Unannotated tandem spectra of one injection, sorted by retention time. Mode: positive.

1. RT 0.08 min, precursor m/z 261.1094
mz	INTENSITY
149.009	7
167.099	5
196.952	7
223.042	14
236.948	10
251.078	6
259.133	12
261.111	100

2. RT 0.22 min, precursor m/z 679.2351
mz	INTENSITY
314.749	3
330.088	4
337.104	64
338.060	4
338.109	16
339.113	5
365.134	100
366.138	26
366.187	10
449.998	4
514.906	3
597.294	4
613.219	4
623.029	5

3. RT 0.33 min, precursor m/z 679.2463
mz	INTENSITY
320.076	5
337.105	49
338.089	3
338.113	9
365.134	100
366.139	19
367.140	9
376.956	4
455.000	3
552.003	4
554.731	4
573.463	4
602.482	3

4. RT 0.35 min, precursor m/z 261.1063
mz	INTENSITY
99.039	9
179.037	5
187.015	10
217.076	5
218.963	7
224.057	8
233.017	12
236.951	5
245.948	9
250.944	6
255.259	5
261.107	100

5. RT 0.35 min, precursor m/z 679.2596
mz	INTENSITY
337.106	37
338.109	13
339.126	3
365.136	100
366.077	4
366.141	18
474.887	5
489.028	3
512.872	3
563.501	3

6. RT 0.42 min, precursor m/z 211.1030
mz	INTENSITY
89.049	6
105.030	20
141.054	10
149.057	100
150.061	10
163.031	8
173.039	12
195.123	7
199.041	9
211.101	6

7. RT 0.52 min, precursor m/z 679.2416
mz	INTENSITY
239.184	3
243.099	6
329.037	5
337.107	55
338.107	15
365.136	100
366.142	18
375.915	5
389.077	4
410.051	3
433.109	4
450.344	4
468.806	3
499.753	4
504.757	3
506.917	3
521.787	5
549.791	4
563.032	4
578.603	4
589.187	3
595.211	5

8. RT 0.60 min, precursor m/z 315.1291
mz	INTENSITY
105.029	11
149.030	3
149.057	100
150.061	11

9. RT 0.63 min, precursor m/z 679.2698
mz	INTENSITY
139.028	4
273.073	3
286.955	4
337.052	3
337.103	65
338.103	13
340.124	4
365.136	100
366.139	31
367.142	5
396.877	4
401.466	5
478.077	4
487.552	3
512.946	4
521.386	3
567.791	4
567.955	3
577.689	3
638.329	3

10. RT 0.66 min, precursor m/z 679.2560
mz	INTENSITY
173.077	5
285.059	4
321.961	4
337.104	62
338.110	11
361.982	4
362.239	3
365.041	4
365.136	100
365.200	5
366.143	24
367.140	9
369.395	4
435.069	3
473.992	5
479.912	4
482.972	3
501.746	4
536.872	4

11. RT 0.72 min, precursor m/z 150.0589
mz	INTENSITY
105.031	89
106.032	55
128.983	24
131.999	22
133.001	26
146.996	31
150.056	100

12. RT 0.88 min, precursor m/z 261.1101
mz	INTENSITY
118.943	8
175.087	15
182.975	8
186.000	11
192.992	10
230.066	10
244.065	9
256.014	9
261.108	100

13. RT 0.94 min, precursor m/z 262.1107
mz	INTENSITY
123.004	32
133.001	47
134.973	34
138.964	46
170.993	53
202.035	32
214.926	36
223.051	100
243.037	51
250.914	39

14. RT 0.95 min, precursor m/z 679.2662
mz	INTENSITY
129.047	3
337.101	33
338.098	4
365.136	100
365.786	4
366.020	3
366.148	17
367.150	8
420.462	4
482.876	3
528.896	4
556.036	5
556.892	3
557.139	3
564.867	4
617.921	4

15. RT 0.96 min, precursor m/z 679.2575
mz	INTENSITY
233.062	5
337.105	36
338.106	9
365.135	100
366.075	3
366.101	6
366.143	18
367.144	5
622.027	3

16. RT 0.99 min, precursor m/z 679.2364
mz	INTENSITY
129.042	3
233.068	4
267.155	4
302.965	4
305.993	4
337.110	45
338.043	5
338.109	15
365.137	100
366.153	14
368.143	5
388.063	4
405.008	4
416.781	3
427.009	4
479.108	4
479.894	3
481.029	3
487.540	4
487.750	4
508.400	5
516.998	5
571.152	4
573.447	4
586.442	5
623.053	4
636.058	4
677.411	4

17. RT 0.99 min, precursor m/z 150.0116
mz	INTENSITY
105.029	100
106.032	33
132.001	31
150.012	25

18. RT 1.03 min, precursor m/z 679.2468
mz	INTENSITY
269.919	4
337.104	49
338.109	17
338.147	3
363.964	3
365.137	100
366.139	24
368.154	3
386.977	5
420.412	3
483.120	4
485.083	3
492.790	4
524.375	3
562.924	5
564.045	4
593.429	4

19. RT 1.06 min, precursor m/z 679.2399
mz	INTENSITY
324.996	4
337.104	31
338.103	5
338.125	4
365.135	100
366.139	21
446.826	3
471.419	6
473.833	4
489.074	4
508.918	4
560.873	3

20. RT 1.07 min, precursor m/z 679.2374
mz	INTENSITY
337.100	46
338.065	5
338.109	11
350.085	5
365.136	100
365.197	3
366.141	11
366.180	4
367.140	5
368.998	3
449.958	5
468.429	4
495.140	5
511.522	4
517.029	5
544.133	4
553.487	6
583.265	3
602.557	4
622.038	4

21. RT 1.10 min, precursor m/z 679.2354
mz	INTENSITY
266.145	3
337.106	37
338.109	8
339.107	4
348.109	4
354.977	3
365.138	100
366.142	25
367.138	11
572.599	4
587.983	3
634.524	5

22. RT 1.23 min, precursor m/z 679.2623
mz	INTENSITY
97.021	4
337.103	35
338.108	17
339.112	6
351.046	4
365.136	100
365.954	6
366.137	28
459.051	3
478.437	4
498.873	5
530.879	3
574.012	5
603.869	4
623.034	5

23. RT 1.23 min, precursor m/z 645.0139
mz	INTENSITY
149.054	12
184.960	12
334.094	23
337.104	73
341.201	28
356.964	28
386.141	14
397.886	28
472.980	14
480.997	13
486.401	14
501.565	23
519.516	12
521.943	22
527.971	11
542.054	11
578.927	12
645.019	100

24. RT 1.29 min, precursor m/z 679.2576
mz	INTENSITY
243.100	6
337.076	4
337.105	46
338.107	16
365.138	100
366.145	26
367.156	4
395.029	3
433.953	3
480.767	3
544.885	4
552.868	4
560.834	3

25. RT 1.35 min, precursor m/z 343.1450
mz	INTENSITY
89.935	5
105.031	12
163.072	100
164.072	13
237.237	5
250.946	4
266.953	6
268.958	4
283.023	4
284.892	4
285.056	6
315.151	6
338.851	5
341.071	5
341.290	8

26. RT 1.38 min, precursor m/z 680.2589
mz	INTENSITY
246.006	4
337.106	38
338.103	4
339.116	5
365.138	100
366.137	16
367.145	3
457.410	3
539.429	4
583.654	3

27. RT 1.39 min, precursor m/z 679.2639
mz	INTENSITY
275.025	6
337.103	48
338.105	9
341.268	5
365.136	100
366.142	20
367.139	4
398.852	3
450.945	4

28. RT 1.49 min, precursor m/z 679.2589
mz	INTENSITY
337.100	61
338.105	12
365.136	100
366.135	23
424.823	3
488.414	4
509.929	4
520.025	3
539.996	4
561.899	4
567.967	4

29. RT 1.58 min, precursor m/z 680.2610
mz	INTENSITY
268.930	4
337.104	66
338.053	4
338.107	27
361.323	5
361.894	3
365.138	100
366.138	15
367.137	6
392.803	3
399.112	3
423.064	3
447.876	3
551.762	3
622.038	8
636.898	4

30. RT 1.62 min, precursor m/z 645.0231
mz	INTENSITY
149.056	83
191.965	50
219.097	25
273.076	41
296.032	47
337.105	100
344.922	39
357.126	38
365.138	41
368.944	50
394.842	34
402.050	53
404.898	39
407.348	33
446.227	33
454.002	44
458.935	31
460.947	34
486.822	28
518.005	27
552.915	28
573.923	38
589.995	25
622.040	34

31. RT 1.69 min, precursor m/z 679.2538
mz	INTENSITY
150.072	4
301.124	3
333.197	3
337.105	58
338.108	13
365.138	100
365.184	4
366.135	22
367.172	4
367.204	3
370.065	3
376.967	4
433.945	3
581.468	3
587.031	3
616.289	4
622.059	5

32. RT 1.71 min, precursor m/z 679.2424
mz	INTENSITY
243.104	5
337.108	100
338.107	16
339.097	4
340.925	6
363.174	3
365.097	7
365.136	87
366.141	28
373.231	3
459.749	3
461.034	4
545.897	4
548.565	4
568.782	4
580.982	3
587.506	3
593.118	4
612.980	3
622.012	4

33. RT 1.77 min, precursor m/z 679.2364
mz	INTENSITY
337.104	43
338.110	8
365.138	100
366.148	12
367.170	3
575.529	4

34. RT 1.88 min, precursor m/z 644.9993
mz	INTENSITY
149.065	53
282.081	36
283.030	33
295.205	43
337.106	100
346.901	29
439.416	26
439.963	22
455.026	29
458.934	24
460.792	25
466.036	29
467.906	29
469.051	58
526.944	24
531.978	28
534.650	46
543.006	31

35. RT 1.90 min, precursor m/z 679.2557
mz	INTENSITY
163.073	4
261.965	3
324.032	3
337.104	53
338.109	11
339.106	3
341.242	4
365.072	4
365.135	100
366.141	23
415.990	3
436.317	3
452.497	4
469.909	3
488.039	3
528.965	4
532.866	4
622.027	5
664.025	3

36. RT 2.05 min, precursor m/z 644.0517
mz	INTENSITY
235.075	47
296.861	33
315.117	33
334.097	33
335.098	31
337.106	100
349.191	33
361.762	33
368.863	45
416.885	34
434.056	30
460.078	30
476.004	41
494.803	25
499.409	42
506.529	53
509.384	53
516.603	44
519.950	39
520.099	47
531.008	36
547.385	39
552.391	25
564.029	30
622.026	25
641.016	41

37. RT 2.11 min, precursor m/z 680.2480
mz	INTENSITY
337.107	51
338.109	4
365.137	100
366.143	17
367.148	5

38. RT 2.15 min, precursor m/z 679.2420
mz	INTENSITY
254.974	3
297.055	4
337.104	54
338.133	6
339.110	5
346.304	4
365.136	100
366.140	19
367.147	6
459.860	3
606.123	4

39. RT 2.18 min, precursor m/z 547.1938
mz	INTENSITY
201.008	4
233.074	15
288.952	3
337.106	100
338.105	22
423.076	4
452.947	3
456.928	3
501.555	4
530.090	3

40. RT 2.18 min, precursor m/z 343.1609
mz	INTENSITY
105.029	19
106.031	7
141.042	7
160.987	6
163.072	100
164.075	20
164.919	6
165.071	4
194.927	6
247.085	4
249.950	10
254.948	5
283.025	6
292.078	5
296.103	9
297.041	5
301.021	8
315.360	6
341.268	7

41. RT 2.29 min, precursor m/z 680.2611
mz	INTENSITY
337.106	45
338.071	3
338.112	7
365.138	100
366.138	22
491.741	4
533.292	3
535.922	4
594.938	4

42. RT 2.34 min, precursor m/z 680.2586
mz	INTENSITY
337.104	50
338.106	6
365.138	100
366.143	15
367.145	7

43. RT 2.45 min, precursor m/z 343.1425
mz	INTENSITY
99.984	6
105.028	36
163.072	100
164.079	23
169.039	9
210.087	7
234.021	5
237.139	11
246.979	7
251.012	7
251.037	6
265.077	10
284.826	8
286.977	5
289.013	5
324.199	6

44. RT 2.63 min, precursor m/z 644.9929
mz	INTENSITY
149.051	35
183.104	28
285.088	26
287.068	39
297.999	43
300.018	22
307.954	27
315.124	29
332.151	40
334.091	33
337.099	100
337.139	32
365.133	32
369.240	21
397.875	27
412.952	21
453.953	34
456.973	26
462.994	24
486.507	39
495.935	35
499.026	38
501.091	26
555.508	26
564.503	40
609.252	23
625.354	27
629.803	24

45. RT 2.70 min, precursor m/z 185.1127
mz	INTENSITY
111.979	9
139.043	13
147.029	6
163.113	13
181.131	5
185.113	100

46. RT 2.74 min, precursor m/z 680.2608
mz	INTENSITY
337.105	36
338.109	11
365.136	100
366.135	30
367.157	4

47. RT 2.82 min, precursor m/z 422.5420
mz	INTENSITY
130.979	24
131.001	100
149.005	22
151.083	37
162.974	21
172.898	29
180.988	22
181.015	27
226.907	26
258.917	26
303.027	36
304.906	42
311.129	33
324.957	32
331.219	29
364.031	32
365.131	22
367.141	31
376.913	24
396.004	23
397.033	40
397.234	23
404.973	33

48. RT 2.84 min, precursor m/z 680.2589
mz	INTENSITY
152.988	4
337.105	59
338.107	10
365.136	100
366.137	28
367.142	5
522.535	5
622.036	5
623.030	3

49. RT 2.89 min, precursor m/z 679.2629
mz	INTENSITY
337.104	41
338.106	10
365.136	100
366.139	16
367.148	5

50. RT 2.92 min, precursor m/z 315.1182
mz	INTENSITY
105.028	11
149.057	100
150.059	14

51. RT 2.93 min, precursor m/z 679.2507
mz	INTENSITY
221.046	3
306.009	3
337.105	39
338.103	16
365.135	100
366.139	20
367.148	4
371.086	4
396.875	3
409.050	4
601.004	3

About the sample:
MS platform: maXis
This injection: run type: blank
Data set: DrugMetabolism
